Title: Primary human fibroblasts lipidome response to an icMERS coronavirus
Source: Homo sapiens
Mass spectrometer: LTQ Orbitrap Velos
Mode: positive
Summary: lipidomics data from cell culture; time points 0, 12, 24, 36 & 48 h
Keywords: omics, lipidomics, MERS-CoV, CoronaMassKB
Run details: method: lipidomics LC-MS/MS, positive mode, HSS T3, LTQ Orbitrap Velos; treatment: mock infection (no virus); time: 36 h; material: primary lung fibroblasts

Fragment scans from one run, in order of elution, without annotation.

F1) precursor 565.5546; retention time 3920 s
Peak: 113.0665, Intensity: 14 | Peak: 127.1095, Intensity: 14 | Peak: 137.0384, Intensity: 8 | Peak: 141.0641, Intensity: 15 | Peak: 155.0789, Intensity: 22 | Peak: 165.1564, Intensity: 4 | Peak: 169.0936, Intensity: 26 | Peak: 183.1059, Intensity: 28 | Peak: 197.0936, Intensity: 21 | Peak: 211.1021, Intensity: 11 | Peak: 239.1729, Intensity: 18 | Peak: 253.2027, Intensity: 42 | Peak: 257.2508, Intensity: 7 | Peak: 281.1944, Intensity: 10 | Peak: 291.2905, Intensity: 51 | Peak: 297.2830, Intensity: 52 | Peak: 309.2535, Intensity: 100 | Peak: 536.6581, Intensity: 10 | Peak: 537.6769, Intensity: 17 | Peak: 546.6021, Intensity: 4 | Peak: 547.5989, Intensity: 27 | Peak: 548.5042, Intensity: 9

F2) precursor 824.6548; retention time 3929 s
Peak: 183.9911, Intensity: 100 | Peak: 185.0080, Intensity: 2 | Peak: 264.2121, Intensity: 6 | Peak: 265.2748, Intensity: 5 | Peak: 510.5587, Intensity: 2 | Peak: 641.6593, Intensity: 5 | Peak: 642.7999, Intensity: 2 | Peak: 643.7656, Intensity: 8 | Peak: 644.7210, Intensity: 6 | Peak: 645.8510, Intensity: 2 | Peak: 661.7689, Intensity: 4 | Peak: 662.7591, Intensity: 1 | Peak: 683.6855, Intensity: 25 | Peak: 701.7446, Intensity: 3 | Peak: 764.7305, Intensity: 4 | Peak: 765.6695, Intensity: 35 | Peak: 781.6439, Intensity: 41 | Peak: 782.3268, Intensity: 1 | Peak: 806.8311, Intensity: 2

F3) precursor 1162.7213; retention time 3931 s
Peak: 457.4917, Intensity: 10 | Peak: 476.4224, Intensity: 19 | Peak: 536.4635, Intensity: 21 | Peak: 556.6115, Intensity: 17 | Peak: 639.4210, Intensity: 18 | Peak: 659.5952, Intensity: 35 | Peak: 798.3061, Intensity: 27 | Peak: 811.8735, Intensity: 12 | Peak: 854.9808, Intensity: 22 | Peak: 876.5299, Intensity: 43 | Peak: 879.8782, Intensity: 18 | Peak: 917.5557, Intensity: 51 | Peak: 1036.0513, Intensity: 37 | Peak: 1050.0624, Intensity: 19 | Peak: 1086.0563, Intensity: 59 | Peak: 1103.9247, Intensity: 27 | Peak: 1117.4772, Intensity: 14 | Peak: 1122.3405, Intensity: 22 | Peak: 1127.0752, Intensity: 21 | Peak: 1133.8334, Intensity: 22 | Peak: 1146.2101, Intensity: 100 | Peak: 1147.1488, Intensity: 33

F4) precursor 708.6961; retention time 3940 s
Peak: 184.0969, Intensity: 5 | Peak: 407.4735, Intensity: 4 | Peak: 409.4179, Intensity: 18 | Peak: 411.4426, Intensity: 8 | Peak: 437.4572, Intensity: 2 | Peak: 575.7015, Intensity: 4 | Peak: 581.4596, Intensity: 2 | Peak: 603.6348, Intensity: 12 | Peak: 607.3257, Intensity: 3 | Peak: 621.7892, Intensity: 2 | Peak: 632.7534, Intensity: 85 | Peak: 645.8704, Intensity: 3 | Peak: 650.6959, Intensity: 100 | Peak: 651.5909, Intensity: 3 | Peak: 652.5323, Intensity: 12 | Peak: 653.4630, Intensity: 3 | Peak: 655.5995, Intensity: 3 | Peak: 663.5342, Intensity: 56 | Peak: 664.5739, Intensity: 3 | Peak: 673.7982, Intensity: 2 | Peak: 690.8266, Intensity: 11 | Peak: 691.7721, Intensity: 9

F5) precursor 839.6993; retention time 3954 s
Peak: 184.0203, Intensity: 100 | Peak: 185.1546, Intensity: 1 | Peak: 654.8152, Intensity: 1 | Peak: 656.7202, Intensity: 3 | Peak: 754.7287, Intensity: 2 | Peak: 762.7991, Intensity: 7 | Peak: 779.7725, Intensity: 9 | Peak: 780.7703, Intensity: 43 | Peak: 781.9014, Intensity: 1 | Peak: 791.6889, Intensity: 1 | Peak: 792.6688, Intensity: 15 | Peak: 796.7783, Intensity: 1 | Peak: 821.8121, Intensity: 29 | Peak: 822.7801, Intensity: 2 | Peak: 830.5517, Intensity: 2

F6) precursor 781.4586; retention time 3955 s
Peak: 291.3025, Intensity: 1 | Peak: 293.3410, Intensity: 1 | Peak: 340.0469, Intensity: 17 | Peak: 389.4453, Intensity: 43 | Peak: 406.3727, Intensity: 3 | Peak: 407.4689, Intensity: 100 | Peak: 762.6646, Intensity: 1 | Peak: 764.3884, Intensity: 21

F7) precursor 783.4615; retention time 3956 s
Peak: 184.0691, Intensity: 8 | Peak: 209.2187, Intensity: 2 | Peak: 305.3642, Intensity: 3 | Peak: 340.0232, Intensity: 28 | Peak: 341.0410, Intensity: 11 | Peak: 342.0249, Intensity: 21 | Peak: 389.4281, Intensity: 57 | Peak: 390.4785, Intensity: 43 | Peak: 391.4652, Intensity: 39 | Peak: 392.4776, Intensity: 3 | Peak: 406.4265, Intensity: 4 | Peak: 408.4906, Intensity: 100 | Peak: 410.2817, Intensity: 2 | Peak: 599.6778, Intensity: 9 | Peak: 600.6674, Intensity: 6 | Peak: 642.6301, Intensity: 3 | Peak: 723.6203, Intensity: 69 | Peak: 724.6296, Intensity: 30 | Peak: 764.1008, Intensity: 3 | Peak: 764.8935, Intensity: 10 | Peak: 765.7583, Intensity: 32 | Peak: 766.5121, Intensity: 53

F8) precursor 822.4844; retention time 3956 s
Peak: 184.0169, Intensity: 100 | Peak: 264.2258, Intensity: 3 | Peak: 361.3986, Intensity: 1 | Peak: 462.4774, Intensity: 6 | Peak: 526.4683, Intensity: 2 | Peak: 554.5992, Intensity: 4 | Peak: 577.6627, Intensity: 1 | Peak: 580.6105, Intensity: 1 | Peak: 617.8177, Intensity: 1 | Peak: 639.7699, Intensity: 3 | Peak: 642.8182, Intensity: 5 | Peak: 681.3514, Intensity: 2 | Peak: 681.9958, Intensity: 2 | Peak: 762.7180, Intensity: 16 | Peak: 763.7386, Intensity: 42 | Peak: 779.7374, Intensity: 3 | Peak: 804.0984, Intensity: 1 | Peak: 804.8858, Intensity: 3 | Peak: 813.3627, Intensity: 1

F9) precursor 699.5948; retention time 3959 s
Peak: 181.1139, Intensity: 1 | Peak: 251.2966, Intensity: 1 | Peak: 253.1866, Intensity: 2 | Peak: 269.2285, Intensity: 5 | Peak: 357.2988, Intensity: 52 | Peak: 375.3078, Intensity: 16 | Peak: 385.4229, Intensity: 2 | Peak: 411.4351, Intensity: 2 | Peak: 429.3435, Intensity: 100 | Peak: 430.2296, Intensity: 1 | Peak: 447.4276, Intensity: 3 | Peak: 641.7502, Intensity: 1 | Peak: 680.2782, Intensity: 1 | Peak: 681.6526, Intensity: 48 | Peak: 682.7806, Intensity: 2

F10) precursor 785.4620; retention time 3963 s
Peak: 183.9720, Intensity: 98 | Peak: 321.2786, Intensity: 3 | Peak: 342.0879, Intensity: 10 | Peak: 390.4279, Intensity: 23 | Peak: 391.4491, Intensity: 16 | Peak: 392.3647, Intensity: 5 | Peak: 393.4766, Intensity: 8 | Peak: 407.4172, Intensity: 11 | Peak: 579.7056, Intensity: 3 | Peak: 601.7444, Intensity: 25 | Peak: 602.6785, Intensity: 6 | Peak: 644.7708, Intensity: 5 | Peak: 661.5772, Intensity: 9 | Peak: 724.5637, Intensity: 11 | Peak: 725.5783, Intensity: 100 | Peak: 726.6634, Intensity: 43 | Peak: 727.6717, Intensity: 6 | Peak: 749.9764, Intensity: 4 | Peak: 765.3388, Intensity: 3 | Peak: 766.7937, Intensity: 8 | Peak: 767.7623, Intensity: 23 | Peak: 768.6090, Intensity: 14

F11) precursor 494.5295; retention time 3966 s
Peak: 326.3781, Intensity: 1 | Peak: 494.5264, Intensity: 100

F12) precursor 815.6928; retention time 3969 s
Peak: 183.9932, Intensity: 100 | Peak: 184.9667, Intensity: 11 | Peak: 185.9711, Intensity: 4 | Peak: 797.7354, Intensity: 21
